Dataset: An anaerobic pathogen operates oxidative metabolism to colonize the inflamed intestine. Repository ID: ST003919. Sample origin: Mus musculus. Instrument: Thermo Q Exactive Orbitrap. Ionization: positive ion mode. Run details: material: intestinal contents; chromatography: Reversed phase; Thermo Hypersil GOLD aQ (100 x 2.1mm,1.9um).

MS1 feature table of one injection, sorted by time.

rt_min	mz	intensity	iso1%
1.08	438.2346	1.6e6	-
1.08	159.0514	1.6e6	-
1.08	228.0502	1.6e6	-
1.08	310.1760	1.6e6	-
1.08	184.0639	1.5e6	-
1.08	219.6210	1.2e6	-
1.08	286.0532	1.1e6	-
1.08	285.0692	1.1e6	-
1.08	259.0924	1.0e6	-
1.08	291.1298	1.0e6	-
1.08	330.1395	9.7e5	-
1.08	395.1229	8.5e5	-
1.08	373.1716	8.5e5	-
1.08	138.0550	4.4e6	-
1.08	219.0976	4.2e6	-
1.08	314.1093	3.7e6	15
1.08	140.0706	3.3e6	11
1.08	206.1520	2.5e6	37
1.08	313.1141	2.1e6	-
1.08	264.0714	2.1e6	-
1.08	246.0608	1.5e6	-
1.08	322.1243	1.5e6	-
1.08	357.1515	1.5e6	-
1.08	364.0984	1.5e6	-
1.08	450.1466	1.3e6	-
1.08	522.2029	1.2e6	-
1.08	174.1125	1.2e6	-
1.08	186.0762	1.2e6	-
1.08	200.1394	1.0e6	-
1.08	190.1438	9.8e5	-
1.08	144.0656	9.1e5	-
1.08	337.1603	8.5e5	-
1.08	217.0820	8.5e5	-
1.08	202.1186	8.4e5	-
1.09	350.1192	6.6e6	13
1.09	134.1175	5.0e6	-
1.09	160.0969	2.7e6	-
1.09	150.0775	2.2e6	-
1.09	508.2249	2.1e6	-
1.09	333.1403	2.1e6	-
1.09	406.1567	1.8e6	-
1.09	201.0870	1.5e6	-
1.09	330.1169	1.4e6	29
1.09	258.1448	1.1e6	-
1.09	322.1430	1.0e6	-
1.09	194.0483	9.2e5	-
1.09	292.1138	7.4e6	14
1.09	176.0918	5.0e6	10
1.09	238.0379	3.3e6	-
1.09	318.1295	2.3e6	-
1.09	487.1782	1.2e6	-
1.10	230.0958	4.2e6	-
1.10	188.1212	1.8e6	-
1.10	217.1183	1.4e6	-
1.10	375.2348	1.2e6	-
1.10	145.0972	1.0e6	-
1.10	356.1814	9.2e5	-
1.10	436.1672	8.6e5	-
1.10	173.0922	8.5e5	-
1.10	409.1927	1.4e6	-
1.10	255.1450	1.2e6	-
1.10	308.1564	1.1e6	-
1.10	236.1492	1.0e6	-
1.11	144.1020	7.1e6	11
1.11	83.0496	5.3e6	-
1.11	380.1661	3.5e6	20
1.11	434.1517	2.4e6	-
1.11	82.0656	2.2e6	-
1.11	242.1134	1.9e6	-
1.11	118.4118	1.7e6	-
1.11	117.7619	1.5e6	-
1.11	301.1428	1.4e6	30
1.11	448.1672	1.2e6	-
1.11	117.7605	1.1e6	-
1.11	72.0808	1.0e6	-
1.11	427.1922	1.0e6	-
1.11	118.4132	9.3e5	-
1.11	339.1761	8.3e6	17
1.11	256.0815	5.9e6	-
1.11	349.1352	5.1e6	13
1.11	305.1454	1.6e6	-
1.11	169.5948	1.2e6	-
1.11	352.1713	9.5e5	-
1.11	192.1181	9.2e5	-
1.11	202.0822	6.2e6	8
1.11	437.1878	2.2e6	-
1.11	338.1820	2.1e6	18
1.11	418.2658	1.8e6	-
1.11	381.1502	1.7e6	-
1.11	383.2286	1.6e6	-
1.11	222.6557	1.5e6	-
1.11	216.0980	1.4e6	-
1.11	374.2396	1.1e6	-
1.11	246.0907	1.1e6	-
1.11	464.1624	9.8e5	-
1.12	280.1390	5.4e6	-
1.12	136.0618	2.8e6	-
1.12	269.1356	1.8e6	-
1.12	322.1607	1.8e6	-
1.12	269.1607	1.6e6	-
1.12	124.0393	1.2e6	-
1.12	176.1281	1.1e6	-
1.12	302.0982	1.1e6	-
1.12	154.0499	1.1e6	-
1.12	208.1180	1.0e6	-
1.12	135.0840	8.9e5	-
1.12	152.0567	5.7e6	-
1.12	268.1039	4.8e6	12
1.12	263.1237	3.9e6	12
1.12	212.1030	3.2e6	14
1.12	209.6367	2.6e6	28
1.12	361.2078	1.5e6	-
1.12	379.1822	1.5e6	22
1.12	417.1867	1.4e6	-
1.12	495.1932	1.1e6	-
1.12	256.0927	1.0e6	-
1.12	485.2339	1.0e6	-
1.12	224.0587	1.0e6	-
1.12	184.0606	8.8e5	-
1.12	492.1933	8.7e5	-
1.12	565.2463	8.5e5	-
1.12	158.0925	8.4e5	-
1.13	391.1458	4.0e6	-
1.13	407.1407	3.4e6	16
1.13	187.0714	3.2e6	-
1.13	286.1396	1.6e6	-
1.13	334.1607	1.6e6	-
1.13	435.1357	1.4e6	-
1.13	188.0918	1.2e6	-
1.13	420.1724	8.8e5	-
1.13	259.1037	8.4e5	-
1.13	154.0975	4.8e6	8
1.13	305.1343	3.2e6	13
1.14	277.1030	6.2e6	13
1.14	228.0979	5.6e6	11
1.14	187.1078	5.1e6	-
1.14	128.0706	4.2e6	-
1.14	323.1812	4.1e6	-
1.14	184.0718	3.5e6	-
1.14	370.1356	2.4e6	19
1.14	206.0853	2.2e6	-
1.14	345.1768	2.1e6	-
1.14	278.1233	1.7e6	-
1.14	231.1703	1.0e6	-
1.14	564.2136	9.1e5	-
1.14	260.1969	8.9e6	12
1.14	332.1563	7.6e6	13
1.14	130.6021	6.4e6	-
1.14	141.0659	3.4e6	-
1.14	246.1812	3.0e6	15
1.14	187.6236	1.6e6	-
1.14	252.1707	1.1e6	-
1.14	294.1182	8.9e5	-
1.14	83.0609	8.4e5	-
1.15	217.1296	6.8e6	10
1.15	455.1883	3.0e6	24
1.15	307.1499	2.7e6	-
1.15	173.1286	2.3e6	-
1.15	336.1400	2.1e6	16
1.15	131.1038	9.6e5	-
1.15	374.2033	4.6e6	21
1.15	245.0769	4.2e6	13
1.15	206.1024	3.1e6	13
1.15	277.1394	2.5e6	-
1.15	153.0408	2.3e6	-
1.15	86.0969	1.6e6	-
1.15	520.1884	1.4e6	-
1.15	432.1723	1.3e6	-
1.15	217.1548	1.1e6	-
1.15	393.1615	1.0e6	-
1.15	292.1026	9.5e5	-
1.15	250.1285	3.0e6	10
1.15	160.1333	2.9e6	-
1.15	255.1339	1.8e6	-
1.15	246.1449	1.8e6	-
1.15	368.1554	1.3e6	-
1.15	121.0396	1.0e6	-
1.15	228.1456	1.0e6	-
1.16	186.0874	5.4e6	9
1.16	306.1295	4.7e6	12
1.16	288.2030	3.7e6	12
1.16	144.6053	3.3e6	-
1.16	364.1349	2.7e6	17
1.16	260.1605	2.5e6	12
1.16	478.1780	1.6e6	-
1.16	319.1611	1.5e6	-
1.16	102.0915	1.3e6	-
1.16	462.1829	1.2e6	-
1.16	405.1615	1.2e6	-
1.16	188.1156	1.1e6	-
1.16	506.1729	1.1e6	-
1.16	282.0642	1.1e6	-
1.16	386.1655	9.4e5	-
1.16	359.1924	9.1e5	-
1.16	212.1129	9.0e5	-
1.16	392.1298	9.2e6	16
1.16	146.0925	4.9e6	-
1.16	219.0976	4.4e6	9
1.16	233.1133	3.5e6	11
1.16	230.1136	3.1e6	10
